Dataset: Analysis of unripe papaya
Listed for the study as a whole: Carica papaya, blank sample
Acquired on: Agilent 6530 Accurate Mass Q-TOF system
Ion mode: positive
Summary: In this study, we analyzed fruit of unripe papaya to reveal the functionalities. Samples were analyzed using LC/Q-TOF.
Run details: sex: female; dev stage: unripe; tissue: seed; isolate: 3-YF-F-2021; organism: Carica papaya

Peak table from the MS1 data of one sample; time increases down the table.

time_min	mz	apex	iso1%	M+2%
1.91	150.076	1.9e3	-	-
1.91	129.066	1.6e3	-	-
1.91	249.041	1.2e3	-	-
1.91	483.126	1.2e3	-	-
1.91	478.142	1.1e3	-	-
1.92	260.095	1.7e3	-	-
1.92	563.222	1.6e3	-	-
1.92	415.066	1.3e3	-	-
1.92	85.046	3.0e3	-	-
1.92	495.101	1.6e3	-	-
1.92	429.072	1.3e3	-	-
1.93	489.183	1.5e3	-	-
1.93	407.101	1.3e3	-	-
1.93	493.132	1.3e3	-	-
1.93	725.238	2.1e3	-	-
1.93	399.074	2.1e3	39	-
1.93	337.085	1.2e3	-	-
1.94	249.046	2.0e3	-	-
1.95	351.079	1.4e3	-	-
1.95	336.090	1.3e3	-	-
1.95	427.091	1.2e3	-	-
1.95	292.114	2.4e3	-	-
1.95	527.132	2.2e3	-	-
1.95	659.189	1.2e3	-	-
1.95	607.208	1.2e3	42	-
1.95	641.087	1.8e3	-	-
1.96	611.124	1.7e3	-	-
1.96	625.109	1.6e3	-	-
1.96	531.119	1.2e3	-	-
1.96	513.137	3.2e3	32	-
1.96	543.113	3.1e3	-	-
1.96	595.117	2.7e3	35	34
1.96	294.115	2.0e3	-	-
1.97	121.067	2.1e3	-	-
1.97	610.134	2.0e3	-	-
1.97	627.070	1.3e3	-	-
1.97	263.056	1.3e3	-	-
1.97	821.154	3.1e3	-	-
1.97	292.108	3.0e3	-	-
1.97	278.107	2.2e3	-	-
1.97	90.054	1.6e3	-	-
1.98	489.187	2.8e3	-	-
1.98	283.096	2.7e3	-	-
1.98	192.555	1.9e3	-	-
1.98	150.067	1.8e3	-	-
1.98	709.202	1.8e3	-	-
1.98	282.585	3.5e3	-	-
1.98	143.018	2.6e3	-	-
1.98	561.040	1.7e3	38	-
1.98	270.115	1.5e3	-	-
1.98	229.076	1.3e3	-	-
1.98	256.085	1.2e3	-	-
1.99	561.140	1.6e3	-	-
1.99	664.108	1.5e3	-	-
1.99	181.089	1.4e3	-	-
1.99	174.044	1.4e3	-	-
1.99	228.086	1.2e3	-	-
1.99	591.187	2.8e3	57	-
1.99	176.050	1.9e3	-	-
1.99	218.106	1.8e3	-	-
1.99	316.050	1.5e3	-	-
1.99	298.065	1.5e3	-	-
1.99	664.117	1.3e3	-	-
2.00	264.097	3.5e3	-	-
2.00	762.244	3.1e3	70	-
2.00	162.104	2.3e3	-	-
2.00	449.164	1.8e3	-	-
2.00	314.105	1.5e3	-	-
2.00	191.041	2.4e3	-	-
2.00	289.559	1.2e3	-	-
2.00	933.295	1.2e3	60	-
2.00	146.051	2.5e3	-	-
2.00	155.021	2.1e3	-	-
2.00	418.151	1.9e3	-	-
2.00	638.220	1.4e3	-	-
2.00	527.152	1.4e3	-	-
2.00	338.100	1.2e3	-	-
2.01	371.093	3.3e3	-	-
2.01	203.047	3.2e3	-	-
2.01	311.124	2.5e3	-	-
2.01	186.074	2.4e3	-	-
2.01	414.044	2.3e3	-	-
2.01	280.087	2.2e3	-	-
2.01	199.096	1.8e3	-	-
2.01	245.050	1.4e3	-	-
2.01	837.129	3.4e3	-	-
2.01	236.112	3.2e3	-	-
2.01	807.176	2.4e3	32	-
2.01	168.061	2.2e3	-	-
2.01	883.250	2.1e3	-	-
2.01	247.085	1.7e3	-	-
2.01	221.111	1.2e3	-	-
2.01	705.712	1.2e3	-	-
2.02	542.140	3.6e3	-	-
2.02	115.038	3.1e3	-	-
2.02	637.223	2.8e3	-	-
2.02	385.088	2.7e3	-	-
2.02	875.263	2.3e3	74	-
2.02	109.027	2.2e3	-	-
2.02	606.186	1.9e3	40	-
